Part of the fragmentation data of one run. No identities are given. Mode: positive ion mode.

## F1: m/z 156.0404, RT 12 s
55.937 <307>
56.965 <445>
68.992 <350>
77.037 <537>
91.051 <397>
139.903 <999>
141.904 <346>

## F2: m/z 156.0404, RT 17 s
55.936 <180>
56.965 <797>
57.930 <295>
65.035 <188>
89.037 <304>
139.901 <999>
141.905 <321>

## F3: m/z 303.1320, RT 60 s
61.028 <121>
65.036 <181>
89.040 <112>
114.042 <125>
115.053 <999>
140.049 <416>
141.051 <232>
154.065 <150>
155.070 <98>
167.060 <236>
169.076 <104>
170.078 <108>
192.065 <92>
193.078 <92>
195.089 <144>
196.088 <96>
205.073 <205>
206.086 <91>

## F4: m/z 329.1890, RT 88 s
55.053 <622>
65.962 <519>
77.038 <999>
79.056 <664>
91.052 <754>
94.039 <682>
94.063 <815>
103.054 <922>
105.032 <687>
115.052 <884>
121.071 <632>
130.063 <873>
141.067 <539>
181.072 <555>
209.178 <664>
211.102 <589>
227.077 <507>
240.068 <626>

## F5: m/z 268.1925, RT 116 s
51.016 <280>
66.037 <161>
77.029 <951>
80.040 <541>
91.043 <700>
92.036 <154>
93.045 <129>
107.047 <307>
117.044 <297>
118.050 <776>
127.037 <153>
128.046 <278>
140.039 <124>
166.045 <130>
167.053 <999>
168.060 <615>
169.064 <236>
182.069 <135>

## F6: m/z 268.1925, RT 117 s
65.031 <172>
77.030 <209>
78.022 <192>
80.040 <426>
91.043 <441>
92.039 <256>
93.049 <179>
106.054 <198>
107.050 <254>
115.043 <248>
117.044 <203>
118.050 <818>
119.058 <174>
139.037 <396>
166.045 <291>
167.053 <999>
168.062 <566>
182.076 <353>

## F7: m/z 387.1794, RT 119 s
51.017 <65>
77.030 <412>
79.045 <397>
80.046 <48>
91.045 <87>
103.043 <215>
104.048 <35>
105.058 <999>
106.061 <76>

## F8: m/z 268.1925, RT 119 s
51.019 <318>
53.031 <381>
65.030 <390>
66.040 <700>
77.031 <716>
80.041 <365>
91.043 <579>
93.049 <262>
107.047 <594>
117.045 <277>
118.051 <688>
127.042 <521>
128.045 <303>
141.034 <208>
166.044 <353>
167.057 <776>
168.061 <999>
169.066 <274>

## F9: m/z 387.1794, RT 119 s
51.016 <53>
65.031 <34>
69.026 <34>
77.029 <550>
78.036 <30>
79.045 <417>
80.049 <45>
91.045 <51>
103.042 <280>
105.058 <999>
106.061 <83>

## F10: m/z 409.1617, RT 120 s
55.036 <546>
55.928 <446>
57.062 <338>
59.068 <57>
67.045 <379>
101.049 <245>
122.062 <122>
139.021 <152>
140.988 <132>
156.057 <837>
161.010 <525>
167.045 <999>
209.037 <370>
222.062 <907>
269.252 <44>

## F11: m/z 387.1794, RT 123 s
51.016 <57>
77.030 <517>
78.033 <51>
79.045 <582>
80.050 <35>
91.045 <52>
93.059 <35>
103.042 <212>
105.059 <999>
106.061 <86>

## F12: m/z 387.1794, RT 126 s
51.016 <65>
77.030 <522>
78.032 <44>
79.045 <484>
80.048 <43>
91.044 <38>
103.042 <353>
104.047 <35>
105.059 <999>
106.062 <58>

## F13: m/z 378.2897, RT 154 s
55.064 <448>
57.080 <70>
65.051 <91>
81.073 <136>
92.065 <276>
93.073 <320>
107.079 <619>
108.083 <108>
119.081 <160>
130.091 <68>
166.095 <155>
167.102 <999>
168.108 <625>
169.112 <157>
183.130 <103>
184.133 <736>
185.139 <174>
195.124 <119>

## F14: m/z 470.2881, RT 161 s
130.064 <999>
131.067 <99>
158.059 <787>
159.065 <279>
160.068 <46>

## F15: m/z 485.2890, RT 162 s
51.018 <37>
55.048 <38>
57.062 <37>
65.030 <47>
67.045 <35>
77.031 <113>
79.045 <133>
91.045 <831>
92.048 <55>
103.043 <73>
104.051 <158>
105.059 <999>
133.087 <134>

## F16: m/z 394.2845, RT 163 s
55.048 <752>
80.042 <197>
81.046 <193>
92.041 <266>
93.047 <999>
106.040 <183>
107.050 <732>
108.056 <161>
120.068 <308>
129.057 <157>
134.033 <264>
166.048 <241>
167.053 <304>
181.055 <196>
182.063 <115>
183.071 <934>
184.079 <780>
185.083 <115>

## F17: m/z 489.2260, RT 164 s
55.053 <31>
57.068 <33>
67.053 <47>
77.038 <99>
79.054 <92>
91.053 <158>
105.069 <999>
106.072 <118>
119.047 <50>

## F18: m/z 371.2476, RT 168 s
157.088 <220>
158.093 <58>
182.093 <82>
184.111 <108>
325.166 <57>
326.164 <30>
339.186 <999>
340.188 <307>
341.187 <61>

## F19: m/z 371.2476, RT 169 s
157.087 <148>
158.095 <66>
182.094 <55>
184.111 <95>
185.113 <38>
198.123 <41>
325.167 <80>
326.175 <31>
339.185 <999>
340.189 <307>
341.191 <37>

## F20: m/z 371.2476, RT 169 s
157.089 <194>
158.096 <64>
182.095 <76>
184.111 <149>
323.150 <32>
325.170 <99>
339.186 <999>
340.188 <323>

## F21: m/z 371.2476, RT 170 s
157.087 <174>
158.096 <66>
170.096 <33>
182.093 <60>
184.112 <156>
275.141 <32>
309.137 <35>
324.159 <45>
325.170 <97>
339.183 <999>
340.189 <356>
341.188 <49>
355.214 <41>

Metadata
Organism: Antarctic bacteria
Acquired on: Agilent QTOF
Project: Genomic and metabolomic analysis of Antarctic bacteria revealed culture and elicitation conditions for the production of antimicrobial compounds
